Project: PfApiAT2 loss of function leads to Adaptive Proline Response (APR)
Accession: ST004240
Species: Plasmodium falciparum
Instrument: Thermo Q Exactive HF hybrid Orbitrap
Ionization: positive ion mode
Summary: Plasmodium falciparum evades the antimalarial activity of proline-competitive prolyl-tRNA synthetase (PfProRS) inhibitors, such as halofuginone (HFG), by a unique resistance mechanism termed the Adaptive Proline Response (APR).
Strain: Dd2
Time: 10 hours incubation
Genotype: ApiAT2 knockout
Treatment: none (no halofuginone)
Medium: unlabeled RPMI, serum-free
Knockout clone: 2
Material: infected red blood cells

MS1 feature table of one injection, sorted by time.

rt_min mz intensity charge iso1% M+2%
7.74 374.808 1.3e6 1 5 44
7.74 526.757 1.3e6 - - -
7.74 528.755 5.4e5 - - -
7.74 626.691 5.2e5 - - -
7.74 497.837 4.5e5 - - -
7.74 464.735 4.0e5 - - -
7.74 253.048 3.2e5 - - -
7.74 548.697 3.2e5 - - -
7.74 372.116 2.6e5 - - -
7.74 329.915 1.6e6 1 8 21
7.74 358.834 1.2e6 1 6 -
7.74 413.876 4.8e5 1 14 -
7.74 581.799 4.4e5 1 13 41
7.74 610.717 4.3e5 - - -
7.74 710.652 3.5e5 - - -
7.74 546.727 3.4e5 - - -
7.74 247.952 3.1e5 - - -
7.74 359.904 2.9e5 - - -
7.74 628.689 2.8e5 - - -
7.74 462.765 2.8e5 - - -
7.74 794.613 2.6e5 - - -
7.75 245.954 2.2e6 - - -
7.75 102.055 1.3e6 1 5 -
7.75 84.044 1.1e6 - - -
7.75 429.850 1.1e6 1 10 35
7.75 597.773 9.8e5 1 8 43
7.75 513.812 8.8e5 1 9 48
7.75 397.860 5.3e5 - - -
7.75 210.882 4.5e5 - - -
7.75 562.326 3.9e5 - - -
7.75 201.088 3.7e5 - - -
7.75 694.678 3.3e5 - - -
7.75 681.732 3.1e5 - - -
7.75 446.936 3.0e5 - - -
7.75 632.657 2.7e5 - - -
7.75 408.980 2.6e5 - - -
7.75 435.816 2.4e5 - - -
7.76 252.045 2.3e6 - - -
7.76 123.928 6.7e5 - - -
7.76 207.998 1.7e6 - - -
7.77 313.941 2.5e5 - - -
7.77 102.128 6.5e5 - - -
7.78 120.066 1.1e6 1 5 -
7.78 74.060 3.0e5 - - -
7.79 195.977 1.5e6 1 6 18
7.79 180.003 3.1e5 - - -
7.80 466.329 3.2e5 1 27 -
7.81 106.050 8.2e5 - - -
7.81 253.094 3.5e5 1 15 -
7.81 291.050 2.4e5 - - -
7.81 123.055 4.9e5 - - -
7.81 112.896 3.8e5 - - -
7.81 186.230 2.9e5 - - -
7.81 181.961 1.4e6 1 5 16
7.81 504.285 5.6e5 1 23 6
7.82 186.213 2.8e5 - - -
7.83 106.050 1.0e6 - - -
7.83 165.987 5.7e5 - - -
7.84 186.213 3.5e5 - - -
7.84 83.060 4.8e5 - - -
7.85 146.980 6.3e5 1 7 -
7.85 188.068 5.5e5 1 7 9
7.85 212.842 4.3e5 - - -
7.85 235.092 4.1e5 1 13 -
7.85 174.886 2.8e5 - - -
7.85 264.865 2.6e5 - - -
7.85 150.112 1.4e6 1 7 -
7.85 72.081 4.1e5 - - -
7.86 242.925 4.2e5 - - -
7.86 214.100 2.6e5 - - -
7.86 144.982 1.4e6 1 5 -
7.86 180.904 9.5e5 - - -
7.86 548.347 5.7e5 1 29 8
7.86 196.868 5.6e5 - - -
7.86 510.391 5.4e5 1 33 -
7.87 293.053 4.9e5 1 13 -
7.87 496.339 4.8e5 1 29 -
7.87 534.295 5.9e5 1 30 9
7.87 251.019 2.5e5 - - -
7.88 72.081 6.0e5 - - -
7.89 175.108 2.5e6 1 9 -
7.89 124.087 7.2e5 - - -
7.89 83.060 5.8e5 1 6 -
7.89 118.086 5.2e5 - - -
7.89 186.230 4.1e5 - - -
7.89 284.125 3.9e5 1 8 -
7.89 180.894 3.1e5 - - -
7.89 197.090 2.6e5 - - -
7.90 142.948 8.4e5 - - -
7.90 72.081 4.1e5 - - -
7.91 200.085 1.8e6 - - -
7.91 222.046 9.8e5 1 8 9
7.91 508.376 4.0e5 1 29 -
7.91 207.022 2.4e5 - - -
7.91 546.332 5.2e5 1 29 -
7.91 199.101 3.7e5 - - -
7.91 214.081 2.9e5 - - -
7.92 148.060 8.0e5 - - -
7.93 386.025 1.0e6 - - -
7.93 102.128 9.2e5 - - -
7.93 120.102 4.9e5 - - -
7.93 186.213 4.1e5 - - -
7.93 518.300 3.1e5 - - -
7.93 90.055 1.1e6 - - -
7.93 349.073 7.1e5 1 17 -
7.94 408.007 4.3e5 1 12 -
7.94 534.332 3.0e5 - - -
7.94 294.037 2.9e5 - - -
7.94 124.087 7.0e5 - - -
7.94 90.977 4.6e5 - - -
7.94 370.051 1.2e6 - - -
7.94 165.966 5.7e5 - - -
7.94 164.930 3.4e5 - - -
7.94 72.081 2.4e5 - - -
7.95 131.162 4.6e5 - - -
7.95 90.091 4.3e5 - - -
7.95 149.993 3.3e5 - - -
7.95 392.033 2.6e5 - - -
7.95 90.055 1.5e6 1 4 -
7.95 84.911 5.8e5 - - -
7.95 134.019 3.2e5 - - -
7.96 90.055 1.7e6 1 4 -
7.96 86.909 2.6e5 - - -
7.97 84.911 6.8e5 - - -
7.97 83.060 5.1e5 - - -
7.97 410.410 4.4e5 1 32 -
7.97 186.230 3.3e5 - - -
7.97 72.081 2.5e5 - - -
7.98 90.091 1.1e6 - - -
7.98 390.010 3.1e5 1 22 -
7.98 520.316 1.4e6 1 27 -
7.98 368.028 7.5e5 - - -
7.98 504.342 4.2e5 1 24 -
7.99 352.054 7.8e5 1 16 -
7.99 374.036 3.4e5 - - -
7.99 186.214 3.1e5 - - -
7.99 214.079 3.0e5 - - -
8.00 346.046 2.5e6 1 12 10
8.00 482.360 9.8e5 1 26 7
8.00 124.087 6.8e5 - - -
8.00 179.048 8.1e5 1 10 -
8.00 147.076 4.6e5 - - -
8.00 214.100 2.7e5 - - -
8.00 72.081 2.7e5 - - -
8.01 316.072 4.7e5 - - -
8.01 327.129 4.1e5 - - -
8.01 591.072 2.6e5 - - -
8.02 90.091 1.5e6 - - -
8.02 384.394 5.6e5 1 35 -
8.02 575.097 4.6e5 - - -
8.03 277.049 6.6e5 - - -
8.03 568.171 3.5e5 - - -
8.03 130.086 2.4e6 - - -
8.03 323.009 4.7e5 - - -
8.03 325.006 2.4e5 - - -
8.04 374.155 1.1e6 - - -
8.04 553.116 5.1e5 - - -
8.04 161.092 2.9e5 - - -
8.04 280.062 8.6e5 - - -
8.04 546.189 7.4e5 - - -
8.04 86.060 3.6e5 - - -
8.05 99.091 4.7e5 - - -
8.05 242.113 2.6e5 - - -
8.06 612.253 3.6e5 - - -
8.06 586.168 3.5e5 - - -
8.06 283.143 2.5e5 - - -
8.06 152.036 2.4e5 - - -
8.06 759.265 2.1e6 1 39 20
8.06 753.257 2.1e6 1 27 19
8.06 370.163 1.4e6 - - -
8.06 775.239 1.3e6 1 31 21
8.06 715.302 7.9e5 1 28 -
8.06 99.091 7.1e5 - - -
8.06 302.114 6.8e5 - - -
8.06 131.118 6.3e5 - - -
8.06 281.055 5.4e5 - - -
8.06 238.687 5.3e5 - - -
8.06 81.919 5.2e5 - - -
8.06 239.529 4.6e5 - - -
8.06 781.247 4.6e5 - - -
8.06 636.333 4.2e5 1 44 -
8.06 539.140 4.1e5 - - -
8.06 414.234 3.2e5 - - -
8.07 284.163 1.0e6 - - -
8.07 177.087 9.0e5 - - -
8.07 371.158 5.9e5 - - -
8.07 523.164 2.6e5 - - -
8.07 76.039 9.6e5 - - -
8.07 509.273 4.1e5 - - -
8.07 242.098 3.6e5 - - -
8.07 312.195 2.9e5 - - -
8.07 468.344 2.8e5 - - -
8.08 502.184 5.3e5 - - -
8.08 84.081 8.2e5 - - -
8.09 469.196 5.7e5 - - -
8.09 483.211 4.8e5 - - -
8.09 214.079 2.8e5 - - -
8.10 87.055 7.2e5 - - -
8.10 797.221 4.5e5 - - -
8.10 207.097 2.7e5 - - -
8.10 537.142 2.1e6 1 23 -
8.10 351.056 2.6e5 - - -
8.10 197.173 2.4e5 - - -
8.10 130.050 8.3e5 - - -
8.10 130.079 2.7e5 - - -
8.11 272.160 3.7e5 - - -
8.11 186.212 3.3e5 - - -
8.11 155.042 1.5e6 - - -
8.11 134.117 1.4e6 - - -
8.11 559.123 1.2e6 1 27 14
8.11 543.150 1.1e6 1 21 -
8.11 575.097 5.7e5 - - -
8.11 116.034 5.2e5 - - -
8.11 114.092 3.7e5 - - -
8.11 320.135 2.5e5 - - -
8.12 450.104 2.8e5 - - -
8.12 186.230 2.6e5 - - -
8.12 171.016 6.3e5 - - -
8.12 106.086 6.2e5 - - -
8.12 434.130 5.9e5 1 19 -
8.13 116.071 1.8e6 - - -
8.13 177.024 6.1e5 - - -
8.13 192.998 4.7e5 - - -
8.13 343.161 3.1e5 - - -
8.13 104.107 4.6e5 - - -
8.13 325.111 4.3e5 - - -
8.13 303.128 2.6e5 - - -
8.14 190.024 1.6e6 1 12 -
8.14 168.042 6.1e5 - - -
8.14 205.998 2.7e5 - - -
8.14 158.922 2.4e5 - - -
8.14 356.363 2.4e5 - - -
8.14 131.083 4.5e5 - - -
8.15 253.079 2.6e6 1 10 -
8.15 275.061 7.6e5 1 9 -
8.15 269.053 6.3e5 1 10 -
8.15 291.035 3.5e5 - - -
8.15 182.985 2.9e5 - - -
8.15 246.144 2.8e5 - - -
8.15 214.100 2.7e5 - - -
8.17 141.958 3.3e5 - - -
8.17 289.076 1.1e6 1 12 -
8.17 302.134 9.7e5 1 14 -
8.17 233.157 4.5e5 - - -
8.17 186.213 3.9e5 - - -
8.17 246.110 3.5e5 - - -
8.17 88.039 3.1e5 - - -
8.17 284.100 2.7e5 - - -
8.17 288.289 2.5e5 - - -
8.18 117.074 2.4e6 - - -
8.18 252.095 1.8e6 1 11 -
8.18 230.113 1.6e6 - - -
8.18 187.030 7.4e5 - - -
8.18 186.230 3.5e5 - - -
8.18 152.032 2.1e6 1 6 -
8.18 305.050 6.1e5 1 16 -
8.18 270.067 3.3e5 - - -
8.18 168.006 2.5e5 - - -
8.19 160.034 6.9e5 - - -
8.19 151.048 2.4e6 - - -
8.19 101.071 6.5e5 - - -
8.19 269.072 4.1e5 - - -
8.19 191.040 2.2e6 - - -
8.19 207.014 1.3e6 1 7 9
8.19 205.082 1.3e6 - - -
8.19 84.044 1.0e6 - - -
8.19 316.150 8.8e5 - - -
8.19 167.022 7.9e5 - - -
8.19 170.061 7.6e5 - - -
8.19 200.128 3.7e5 - - -
8.20 148.073 2.6e5 - - -
8.20 290.134 2.4e5 - - -
8.20 186.214 3.6e5 - - -
8.21 227.064 4.2e5 - - -
8.21 214.079 3.3e5 - - -
8.21 187.071 3.3e5 - - -
8.21 71.068 7.6e5 - - -
8.21 222.988 5.8e5 - - -
8.21 354.169 3.2e5 - - -
8.22 127.050 4.0e5 - - -
8.23 285.334 3.6e5 - - -
8.23 332.075 2.6e5 - - -
8.23 76.076 3.4e5 - - -
8.23 215.089 2.4e5 - - -
8.24 284.331 2.1e6 - - -
8.24 134.045 1.1e6 - - -
8.24 328.085 4.9e5 - - -
8.24 365.066 4.3e5 - - -
8.24 336.316 2.8e5 - - -
8.24 139.988 2.6e5 - - -
8.25 412.142 5.2e5 - - -
8.25 158.922 3.3e5 - - -
8.25 279.993 3.3e5 - - -
8.25 262.906 3.1e5 - - -
8.26 117.068 2.5e6 1 8 -
8.26 249.108 2.5e6 1 12 -
8.26 142.948 1.3e6 - - -
8.26 313.053 1.0e6 1 15 23
8.26 191.982 5.2e5 - - -
8.26 571.169 4.6e5 - - -
8.26 164.930 4.5e5 - - -
8.26 275.097 4.2e5 - - -
8.26 178.006 3.6e5 - - -
8.26 180.904 2.6e5 - - -
8.26 71.062 2.6e5 - - -
8.26 381.040 2.4e5 - - -
8.26 434.124 1.5e6 1 18 -
8.26 271.090 5.4e5 - - -
8.26 417.038 2.9e5 - - -
8.27 154.026 1.7e6 - - -
8.27 258.011 3.5e5 - - -
8.27 450.098 3.3e5 - - -
8.27 583.124 3.4e5 - - -
8.27 177.012 2.8e5 - - -
8.28 225.121 3.2e5 - - -
8.28 241.095 3.0e5 - - -
8.28 186.216 2.5e5 - - -
8.28 227.102 2.5e5 - - -
8.29 505.161 2.9e5 - - -
8.29 368.116 6.5e5 - - -
8.29 186.212 2.6e5 - - -
8.30 231.071 1.7e6 1 11 -
8.30 385.128 6.8e5 - - -
8.30 247.045 5.5e5 - - -
8.31 187.097 3.6e5 - - -
8.31 90.977 2.8e5 - - -
8.31 83.060 4.0e5 - - -
8.32 234.108 2.9e5 - - -
8.32 247.145 2.7e5 - - -
8.32 215.088 2.5e5 - - -
8.33 225.063 1.2e6 1 9 -
8.33 247.183 4.8e5 - - -
8.33 455.127 2.7e5 - - -
8.33 186.112 2.1e6 - - -
8.33 247.179 1.4e6 - - -
8.33 123.081 5.0e5 - - -
8.33 439.153 4.8e5 - - -
8.34 188.105 8.0e5 - - -
8.34 165.113 7.1e5 - - -
8.34 146.980 4.6e5 - - -
8.34 83.060 3.8e5 - - -
8.35 125.084 5.1e5 - - -
8.35 118.123 3.0e5 - - -
8.35 148.096 2.6e5 - - -
8.36 189.113 4.0e5 - - -
8.36 252.077 3.5e5 - - -
8.36 230.095 1.7e6 - - -
8.36 268.051 1.7e6 - - -
8.36 83.060 4.5e5 - - -
8.36 306.129 4.4e5 - - -
8.36 186.213 4.2e5 - - -
8.37 206.140 1.9e6 1 15 -
8.37 186.230 3.7e5 - - -
8.37 118.123 3.5e5 - - -
8.37 137.071 2.4e5 - - -
8.38 146.165 1.3e6 - - -
8.38 186.231 4.3e5 - - -
8.38 230.113 3.1e5 - - -
8.38 118.086 7.0e5 - - -
8.39 190.107 2.6e6 1 11 -
8.39 214.100 2.8e5 - - -
8.39 249.184 2.6e5 - - -
8.40 215.089 2.4e5 - - -
8.41 293.206 6.5e5 - - -
8.41 214.100 2.9e5 - - -
8.42 125.986 3.8e5 - - -
8.43 243.183 1.4e6 - - -
8.43 245.180 4.7e5 - - -
8.43 216.096 2.4e5 - - -
8.44 329.181 4.9e5 - - -
8.44 207.207 4.2e5 - - -
8.44 132.070 3.5e5 - - -
8.44 324.116 2.4e5 - - -
8.44 423.317 2.6e5 - - -
8.46 302.134 1.5e6 1 14 -
8.46 136.048 1.7e6 - - -
8.46 102.092 3.6e5 - - -
8.47 90.055 1.0e6 - - -
8.47 263.146 6.7e5 - - -
8.47 285.128 5.3e5 - - -
8.47 70.065 4.1e5 - - -
8.47 133.074 8.9e5 - - -
8.47 186.212 3.9e5 - - -
8.47 114.066 3.5e5 - - -
8.47 214.079 3.1e5 - - -
8.48 343.197 1.6e6 1 18 -
8.48 152.022 5.0e5 - - -
8.48 318.165 4.9e5 - - -
8.48 145.954 3.5e5 - - -
8.48 142.991 3.0e5 - - -
8.48 191.125 2.9e5 - - -
8.50 187.218 3.0e5 - - -
8.50 123.081 6.2e5 - - -
8.51 186.213 5.2e5 - - -
8.51 70.065 4.8e5 - - -
8.51 159.076 2.4e5 - - -
8.51 176.103 2.4e5 - - -
8.52 253.121 9.0e5 1 12 -
8.53 118.086 1.1e6 - - -
8.53 213.048 6.7e5 - - -
